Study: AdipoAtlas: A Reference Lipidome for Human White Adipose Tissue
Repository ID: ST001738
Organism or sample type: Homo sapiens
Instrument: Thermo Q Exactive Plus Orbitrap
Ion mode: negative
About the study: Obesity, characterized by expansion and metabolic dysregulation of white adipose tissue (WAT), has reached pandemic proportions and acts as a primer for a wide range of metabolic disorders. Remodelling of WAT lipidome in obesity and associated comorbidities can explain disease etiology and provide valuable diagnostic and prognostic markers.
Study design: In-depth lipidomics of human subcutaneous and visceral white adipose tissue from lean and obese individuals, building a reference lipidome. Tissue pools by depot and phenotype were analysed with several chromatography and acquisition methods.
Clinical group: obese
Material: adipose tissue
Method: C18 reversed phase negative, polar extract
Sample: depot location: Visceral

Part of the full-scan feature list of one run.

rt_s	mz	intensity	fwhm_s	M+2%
581	212.075	1.4e6	8	-
584	212.075	1.4e6	3	-
586	132.868	2.2e6	4	-
587	132.868	2.0e6	3	-
591	112.986	2.7e6	3	-
592	132.868	2.2e6	12	-
593	212.075	1.5e6	10	-
594	112.985	2.9e6	5	-
595	174.956	3.3e6	9	-
600	134.865	1.3e6	41	-
600	112.985	2.9e6	6	-
601	112.986	3.0e6	2	-
602	132.868	2.2e6	7	-
603	112.985	2.9e6	2	-
603	212.075	1.5e6	8	-
604	112.986	2.9e6	2	-
606	174.956	3.6e6	30	-
608	488.395	3.1e7	10	-
609	132.868	2.4e6	6	-
609	134.865	1.4e6	12	-
610	489.399	9.4e6	10	-
610	158.975	1.6e6	21	-
611	478.367	8.6e6	10	32
611	112.985	3.4e6	13	-
611	505.386	2.5e6	10	5
611	442.390	2.1e6	9	-
611	132.868	2.5e6	3	-
613	212.075	1.6e6	13	-
613	281.248	3.8e6	10	-
616	132.868	2.4e6	8	-
619	212.075	1.5e6	6	-
622	134.865	1.5e6	58	-
623	132.868	2.3e6	4	-
623	248.960	1.3e6	225	-
628	212.075	1.5e6	7	-
629	112.986	3.1e6	5	-
630	132.868	2.3e6	10	-
631	112.986	3.1e6	12	-
636	212.075	1.6e6	6	-
639	132.868	2.3e6	4	-
642	212.075	1.5e6	5	-
646	112.986	3.2e6	8	-
646	132.868	2.4e6	8	-
646	212.075	1.4e6	2	-
648	212.075	1.3e6	3	-
651	112.986	3.1e6	3	-
653	112.986	3.2e6	6	-
653	212.075	1.4e6	4	-
659	112.986	3.1e6	5	-
659	248.960	1.4e6	36	-
662	112.986	3.1e6	2	-
662	132.868	2.1e6	5	-
663	112.986	3.2e6	6	-
663	212.075	1.4e6	3	-
667	212.075	1.4e6	8	-
669	112.986	3.1e6	2	-
670	112.986	3.2e6	4	-
672	242.943	1.3e6	53	-
673	212.075	1.4e6	3	-
674	112.986	3.1e6	2	-
675	134.865	1.2e6	15	-
676	132.868	2.2e6	6	-
684	112.986	3.3e6	7	-
685	212.075	1.4e6	10	-
690	112.986	3.3e6	4	-
693	248.960	1.6e6	42	-
694	134.865	1.2e6	29	-
696	212.075	1.4e6	7	-
697	112.986	3.1e6	3	-
700	112.986	3.3e6	4	-
703	112.986	3.2e6	3	-
704	242.943	1.4e6	69	-
706	112.985	3.4e6	6	-
709	134.865	1.3e6	6	-
711	174.956	3.4e6	119	-
711	112.985	3.4e6	4	-
711	472.400	2.1e7	10	4
711	462.372	4.2e6	10	31
711	134.865	1.4e6	7	-
712	212.075	1.5e6	5	-
713	112.985	3.4e6	5	-
713	132.868	2.5e6	6	-
714	212.075	1.4e6	4	-
716	132.868	2.5e6	3	-
717	112.986	3.3e6	2	-
724	248.960	1.5e6	27	-
727	112.986	3.0e6	2	-
728	132.868	2.4e6	3	-
729	112.985	3.3e6	5	-
730	134.865	2.2e6	17	-
730	212.075	1.6e6	7	-
734	132.868	2.9e6	13	-
734	158.975	1.3e6	11	-
735	212.075	1.5e6	6	-
741	112.985	3.3e6	12	-
742	212.075	1.5e6	3	-
745	112.986	3.3e6	6	-
749	132.868	2.5e6	8	-
752	212.075	1.4e6	6	-
753	112.986	3.5e6	15	-
